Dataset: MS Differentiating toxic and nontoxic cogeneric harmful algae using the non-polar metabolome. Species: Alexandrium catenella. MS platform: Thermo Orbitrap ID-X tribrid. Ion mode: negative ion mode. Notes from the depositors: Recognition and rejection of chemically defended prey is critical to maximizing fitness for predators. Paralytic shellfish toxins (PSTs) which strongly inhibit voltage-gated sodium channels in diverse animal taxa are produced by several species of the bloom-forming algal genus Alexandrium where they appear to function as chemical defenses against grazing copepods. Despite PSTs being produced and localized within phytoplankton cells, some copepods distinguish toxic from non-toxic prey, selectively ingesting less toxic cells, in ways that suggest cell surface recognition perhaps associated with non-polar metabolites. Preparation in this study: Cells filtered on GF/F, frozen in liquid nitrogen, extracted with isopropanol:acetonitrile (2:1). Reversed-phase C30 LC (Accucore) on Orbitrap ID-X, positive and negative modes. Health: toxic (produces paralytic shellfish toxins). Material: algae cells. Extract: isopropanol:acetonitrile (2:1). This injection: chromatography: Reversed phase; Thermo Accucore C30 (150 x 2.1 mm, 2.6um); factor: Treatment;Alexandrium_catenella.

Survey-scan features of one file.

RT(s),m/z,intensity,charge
204,639.438,1.2e5,1
204,276.992,9.6e4,-
204,623.406,9.1e4,-
204,1624.053,9.1e4,1
204,176.998,8.4e4,-
204,569.022,8.2e4,-
204,641.455,8.2e4,-
204,320.998,7.8e4,-
204,527.016,7.7e4,-
204,579.416,7.5e4,-
205,1006.578,2.3e5,1
205,293.176,2.3e5,-
205,1009.587,2.2e5,1
205,299.099,2.2e5,-
205,861.585,1.6e5,1
205,623.435,1.2e5,-
205,156.981,1.1e5,-
205,798.574,1.0e5,1
205,437.023,1.0e5,-
205,614.445,9.7e4,-
205,824.589,9.2e4,-
205,793.511,9.1e4,1
205,909.538,9.0e4,-
205,209.004,8.3e4,-
205,483.009,7.7e4,-
206,1283.701,3.5e5,1
206,639.531,3.3e5,1
206,792.563,2.9e5,1
206,595.505,2.3e5,1
206,654.487,1.9e5,-
206,1003.564,1.4e5,-
206,878.600,1.4e5,-
206,391.001,1.3e5,-
206,323.013,1.3e5,-
206,573.419,1.2e5,-
206,732.503,1.1e5,-
206,226.995,1.1e5,-
206,778.493,1.0e5,-
206,241.011,9.8e4,-
206,1193.718,9.3e4,1
206,909.556,8.9e4,-
206,419.032,8.8e4,-
206,537.018,8.3e4,-
206,831.538,8.2e4,-
206,812.467,8.0e4,-
206,214.994,7.1e4,-
206,792.527,1.4e5,-
206,533.389,1.2e5,-
206,769.562,1.1e5,1
206,465.018,9.2e4,-
206,507.479,7.8e4,-
206,956.595,7.1e4,-
207,813.516,3.2e5,1
207,868.595,1.1e5,-
207,822.537,7.2e4,-
207,353.004,7.0e4,-
207,819.538,1.9e5,-
207,869.542,8.0e4,-
208,821.554,2.6e5,1
208,1553.956,1.8e5,1
208,1614.029,1.4e5,1
208,1538.052,1.1e5,1
208,1653.988,9.9e4,-
208,1385.002,8.5e4,-
209,835.569,2.1e5,1
209,809.490,1.7e5,1
209,753.980,1.2e5,-
209,230.987,7.2e4,-
209,1015.529,3.9e5,1
209,748.514,3.5e5,-
209,759.491,2.3e5,-
209,877.579,2.2e5,-
209,771.546,2.0e5,-
209,1504.003,1.9e5,1
209,913.513,1.2e5,-
209,760.482,1.1e5,-
209,777.251,1.0e5,-
209,772.559,8.7e4,-
210,834.474,4.4e5,1
210,717.495,3.6e5,1
210,173.436,2.5e5,-
210,724.573,2.3e5,1
210,763.466,1.3e5,1
210,600.466,1.3e5,-
210,730.476,9.9e4,-
210,1851.016,8.2e4,-
210,1145.684,7.8e4,-
211,869.516,3.2e5,-
211,1732.037,1.5e5,1
211,863.451,1.4e5,-
211,1466.974,7.4e4,-
211,999.498,4.3e5,1
211,933.502,2.4e5,1
211,1366.976,1.7e5,-
211,1513.996,1.6e5,1
211,1237.778,1.4e5,1
211,1654.993,9.1e4,-
212,173.435,2.0e5,-
212,225.008,1.9e5,-
212,812.485,1.6e5,-
